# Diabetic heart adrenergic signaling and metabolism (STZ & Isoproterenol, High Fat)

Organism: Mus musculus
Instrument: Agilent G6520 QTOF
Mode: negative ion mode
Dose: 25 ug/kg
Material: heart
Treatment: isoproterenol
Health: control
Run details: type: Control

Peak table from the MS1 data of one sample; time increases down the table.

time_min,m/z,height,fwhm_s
5.44,211.120,1.8e3,25
5.44,474.170,1.3e3,42
5.44,478.063,9.8e2,34
5.44,810.476,9.5e2,29
5.47,761.515,1.7e3,14
5.47,315.238,1.2e3,27
5.47,658.546,9.1e2,46
5.47,806.507,8.2e2,11
5.50,1001.601,8.8e2,42
5.52,212.052,1.3e3,10
5.53,285.085,2.6e3,190
5.53,761.467,1.8e3,11
5.53,436.080,1.6e3,30
5.53,1130.553,1.1e3,31
5.55,834.501,1.1e3,10
5.55,963.614,9.3e2,42
5.55,802.531,8.4e2,82
5.57,837.516,2.9e3,58
5.57,535.132,2.5e3,32
5.57,751.509,1.3e3,53
5.57,147.077,1.1e3,12
5.57,753.478,8.3e2,10
5.57,359.103,7.9e2,8
5.58,313.223,1.9e3,27
5.58,436.138,1.4e3,9
5.58,573.144,8.5e2,20
5.58,287.145,8.4e2,38
5.60,271.087,1.2e3,11
5.60,899.473,8.5e2,26
5.62,292.155,2.7e3,37
5.62,157.225,8.2e2,14
5.63,900.480,9.7e2,47
5.63,536.135,8.1e2,22
5.65,421.110,1.8e3,28
5.65,326.019,1.2e3,37
5.65,391.273,1.0e3,6
5.65,1159.952,1.0e3,261
5.65,1109.581,9.5e2,33
5.65,994.550,8.2e2,17
5.65,135.126,8.0e2,26
5.67,891.562,4.0e3,56
5.67,108.012,2.5e3,37
5.67,173.107,1.3e3,22
5.67,543.118,1.2e3,29
5.67,490.226,1.1e3,35
5.67,752.433,1.1e3,18
5.67,341.069,1.0e3,9
5.67,177.031,9.2e2,47
5.67,1075.605,8.7e2,40
5.68,719.443,3.1e3,57
5.68,557.112,1.9e3,32
5.68,208.058,8.1e2,39
5.70,1108.576,1.2e3,35
5.72,805.521,1.8e3,67
5.72,834.503,1.3e3,28
5.72,213.132,8.1e2,16
5.72,937.962,7.9e2,30
5.73,761.542,1.8e3,7
5.75,421.203,1.3e3,14
5.75,487.122,1.0e3,29
5.75,430.161,8.2e2,24
5.77,327.013,2.8e3,43
5.77,466.135,1.9e3,33
5.77,581.206,1.5e3,28
5.77,443.113,8.5e2,9
5.77,307.248,8.4e2,62
5.77,203.981,8.4e2,21
5.78,769.516,1.6e3,98
5.78,718.215,1.1e3,29
5.78,716.500,7.9e2,18
5.80,486.116,3.9e3,31
5.80,760.463,3.6e3,58
5.80,804.519,3.3e3,66
5.80,751.430,2.3e3,54
5.80,737.499,1.1e3,32
5.80,718.210,1.0e3,29
5.80,696.230,8.7e2,30
5.80,763.533,8.0e2,21
5.80,1001.594,7.9e2,14
5.82,464.135,3.7e3,34
5.82,340.990,1.3e3,45
5.82,749.435,8.5e2,5
5.83,625.236,1.7e3,30
5.83,847.587,1.5e3,140
5.83,907.552,9.2e2,43
5.85,892.550,3.4e3,59
5.85,772.493,2.8e3,104
5.85,488.114,1.9e3,28
5.85,647.216,1.8e3,32
5.85,161.035,1.5e3,46
5.85,627.233,9.9e2,26
5.85,711.913,9.5e2,92
5.85,857.332,9.3e2,27
5.87,289.041,2.3e3,30
5.87,488.228,2.1e3,50
5.87,180.048,1.3e3,53
5.87,751.511,1.3e3,17
5.88,906.552,1.5e3,28
5.88,403.339,1.0e3,44
5.90,748.480,2.1e3,50
